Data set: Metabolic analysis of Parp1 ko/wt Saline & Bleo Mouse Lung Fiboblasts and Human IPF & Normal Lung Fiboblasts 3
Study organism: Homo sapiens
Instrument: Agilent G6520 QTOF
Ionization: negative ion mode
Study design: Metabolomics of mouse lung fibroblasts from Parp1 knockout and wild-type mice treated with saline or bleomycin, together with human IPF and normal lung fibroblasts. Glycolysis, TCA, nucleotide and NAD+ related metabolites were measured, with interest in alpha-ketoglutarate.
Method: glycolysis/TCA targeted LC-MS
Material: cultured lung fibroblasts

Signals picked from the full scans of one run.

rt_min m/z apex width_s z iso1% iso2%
28.34 388.127 6.0e2 28 - - -
28.34 437.100 5.1e2 17 - - -
28.34 661.364 5.1e2 7 - - -
28.34 186.972 5.0e2 19 - - -
28.36 329.090 4.8e2 17 - - -
28.37 183.004 6.1e2 11 - - -
28.37 340.996 6.0e2 12 - - -
28.39 209.067 8.8e2 21 - - -
28.39 151.053 5.5e2 9 - - -
28.39 68.995 5.3e2 17 - - -
28.41 423.092 6.9e2 8 - - -
28.41 250.035 5.6e2 6 - - -
28.41 251.038 5.3e2 11 - - -
28.42 339.027 6.0e2 14 - - -
28.42 211.062 5.9e2 53 - - -
28.42 305.245 5.5e2 29 - - -
28.42 357.931 5.4e2 28 - - -
28.42 219.845 5.3e2 17 - - -
28.44 199.169 6.7e2 23 - - -
28.44 242.218 6.5e2 5 - - -
28.44 513.295 5.0e2 25 - - -
28.47 177.039 8.4e2 35 - - -
28.47 151.050 5.7e2 5 - - -
28.49 271.086 8.2e2 9 - - -
28.49 250.983 5.8e2 10 - - -
28.51 327.015 5.6e2 43 - - -
28.51 242.175 5.4e2 23 - - -
28.51 1036.048 4.8e2 9 - - -
28.52 270.939 6.0e2 34 - - -
28.52 897.012 5.5e2 11 - - -
28.52 347.009 5.3e2 17 - - -
28.52 276.048 5.1e2 8 - - -
28.54 345.009 5.1e2 19 - - -
28.56 223.020 8.7e2 30 - - -
28.56 199.170 7.3e2 9 - - -
28.56 312.907 6.8e2 29 - - -
28.56 257.819 6.8e2 32 - - -
28.56 150.935 6.0e2 18 - - -
28.56 347.085 6.0e2 6 - - -
28.56 152.931 5.0e2 13 - - -
28.57 196.903 9.6e2 14 - - -
28.57 191.019 7.2e2 33 - - -
28.57 249.162 5.2e2 9 - - -
28.59 305.020 9.7e2 17 - - -
28.59 345.085 9.1e2 8 - - -
28.59 757.981 5.8e2 32 - - -
28.59 1177.235 5.5e2 59 - - -
28.59 142.019 5.4e2 12 - - -
28.59 708.002 4.9e2 10 - - -
28.59 935.969 4.9e2 17 - - -
28.61 693.969 9.4e2 48 - - -
28.61 271.084 9.2e2 70 - - -
28.61 262.060 7.9e2 22 - - -
28.61 329.092 5.4e2 7 - - -
28.62 994.027 5.9e2 95 - - -
28.64 196.906 4.8e2 7 - - -
28.64 423.094 4.8e2 7 - - -
28.65 171.101 1.0e3 19 - - -
28.65 250.981 6.5e2 7 - - -
28.65 116.072 5.9e2 55 - - -
28.65 236.174 5.0e2 22 - - -
28.67 130.086 6.5e2 28 - - -
28.67 785.971 5.1e2 10 - - -
28.69 1008.005 8.7e2 29 - - -
28.69 249.158 5.8e2 9 - - -
28.70 1046.006 7.5e2 91 - - -
28.70 92.927 5.0e2 19 - - -
28.72 305.015 8.7e2 9 - - -
28.72 176.989 7.8e2 23 - - -
28.74 258.920 8.9e2 49 - - -
28.75 435.086 7.1e2 19 - - -
28.75 357.926 5.9e2 10 - - -
28.75 312.167 5.7e2 14 - - -
28.75 715.983 5.6e2 9 - - -
28.75 347.007 5.1e2 20 - - -
28.77 299.001 9.9e2 24 - - -
28.77 978.976 8.1e2 58 - - -
28.77 262.062 7.8e2 14 - - -
28.77 250.037 6.2e2 6 - - -
28.77 187.096 5.1e2 13 - - -
28.79 725.521 6.8e2 31 - - -
28.79 150.934 6.5e2 7 - - -
28.79 339.026 5.9e2 7 - - -
28.79 267.231 4.8e2 13 - - -
28.80 255.824 7.6e2 14 - - -
28.80 192.909 5.4e2 30 - - -
28.82 151.050 6.4e2 16 - - -
28.85 234.923 6.8e2 31 - - -
28.85 450.102 5.9e2 24 - - -
28.85 276.050 5.4e2 14 - - -
28.87 345.091 7.7e2 11 - - -
28.87 329.095 6.8e2 17 - - -
28.87 487.290 5.9e2 16 - - -
28.87 223.018 5.9e2 6 - - -
28.89 305.019 9.9e2 17 - - -
28.89 941.002 9.9e2 56 - - -
28.89 269.246 9.7e2 7 - - -
28.89 271.159 8.5e2 6 - - -
28.89 305.247 7.0e2 10 - - -
28.89 330.914 5.9e2 23 - - -
28.89 380.984 5.7e2 14 - - -
28.89 357.931 5.4e2 11 - - -
28.90 339.031 7.8e2 9 - - -
28.90 312.171 6.7e2 9 - - -
28.92 325.018 9.6e2 8 - - -
28.92 197.807 6.4e2 36 - - -
28.92 351.220 6.1e2 16 - - -
28.94 249.158 7.3e2 11 - - -
28.94 155.950 5.4e2 8 - - -
28.95 195.031 9.6e2 33 - - -
28.95 423.089 8.8e2 37 - - -
28.95 487.279 5.9e2 9 - - -
28.95 288.911 5.7e2 4 - - -
28.95 968.994 5.4e2 20 - - -
28.95 325.180 5.3e2 21 - - -
28.97 176.986 7.0e2 14 - - -
28.97 225.078 6.8e2 86 - - -
28.99 1036.041 5.1e2 23 - - -
28.99 156.945 4.9e2 8 - - -
29.02 196.902 7.9e2 39 - - -
29.02 1080.008 6.5e2 96 - - -
29.02 303.231 5.7e2 24 - - -
29.02 858.972 5.5e2 5 - - -
29.04 199.168 8.4e2 12 - - -
29.04 279.162 6.7e2 14 - - -
29.04 191.022 5.5e2 21 - - -
29.05 209.069 8.4e2 25 - - -
29.05 233.923 6.1e2 21 - - -
29.05 192.955 5.4e2 19 - - -
29.07 262.063 6.4e2 17 - - -
29.07 828.980 5.4e2 10 - - -
29.09 269.244 8.2e2 6 - - -
29.09 312.170 7.1e2 39 - - -
29.10 325.018 9.6e2 10 - - -
29.10 897.021 8.9e2 18 - - -
29.10 174.056 6.6e2 12 - - -
29.12 982.290 7.0e2 22 - - -
29.14 262.059 6.7e2 11 - - -
29.14 142.019 5.3e2 7 - - -
29.15 388.131 6.0e2 27 - - -
29.15 242.174 5.6e2 13 - - -
29.17 174.957 9.5e2 8 - - -
29.17 269.248 6.6e2 10 - - -
29.17 255.820 6.0e2 13 - - -
29.19 176.987 7.4e2 21 - - -
29.19 194.059 6.1e2 8 - - -
29.19 211.066 6.0e2 12 - - -
29.19 187.096 5.6e2 19 - - -
29.20 299.005 9.3e2 7 - - -
29.20 325.185 6.0e2 10 - - -
29.20 270.939 5.9e2 22 - - -
29.20 380.992 5.3e2 12 - - -
29.24 158.082 6.4e2 17 - - -
29.24 437.104 5.2e2 38 - - -
29.24 249.973 4.9e2 24 - - -
29.24 92.927 4.8e2 20 - - -
29.25 242.218 6.2e2 10 - - -
29.27 199.169 9.3e2 26 - - -
29.27 121.035 8.9e2 8 - - -
29.27 177.039 8.9e2 8 - - -
29.27 129.093 7.3e2 10 - - -
29.28 199.166 7.5e2 11 - - -
29.30 129.091 1.0e3 61 - - -
29.30 299.001 7.0e2 7 - - -
29.30 191.018 5.5e2 8 - - -
29.30 312.907 5.4e2 51 - - -
29.30 725.994 5.3e2 18 - - -
29.30 113.020 5.3e2 24 - - -
29.30 118.966 5.0e2 10 - - -
29.30 425.092 4.8e2 11 - - -
29.32 347.006 5.4e2 7 - - -
29.33 423.090 7.6e2 9 - - -
29.33 255.823 5.5e2 24 - - -
29.35 316.065 5.5e2 14 - - -
29.37 417.072 9.5e2 84 - - -
29.37 112.985 8.7e2 64 - - -
29.38 329.091 7.3e2 20 - - -
29.40 262.061 6.4e2 18 - - -
29.40 312.174 5.9e2 19 - - -
29.40 593.976 5.3e2 34 - - -
29.40 286.104 5.2e2 14 - - -
29.40 450.101 4.9e2 42 - - -
29.42 209.070 8.7e2 10 - - -
29.43 195.032 7.3e2 9 - - -
29.43 174.057 5.5e2 6 - - -
29.43 257.821 5.3e2 8 - - -
29.43 132.998 5.2e2 8 - - -
29.45 195.036 7.1e2 15 - - -
29.45 151.050 6.6e2 11 - - -
29.47 174.954 8.7e2 98 - - -
29.47 978.975 8.4e2 49 - - -
29.47 271.087 7.8e2 7 - - -
29.47 339.033 6.8e2 7 - - -
29.47 603.957 6.5e2 75 - - -
29.47 288.906 5.4e2 9 - - -
29.47 279.160 5.0e2 8 - - -
29.48 330.915 6.1e2 13 - - -
29.48 727.543 5.5e2 23 - - -
29.48 211.066 5.3e2 13 - - -
29.48 181.006 4.8e2 9 - - -
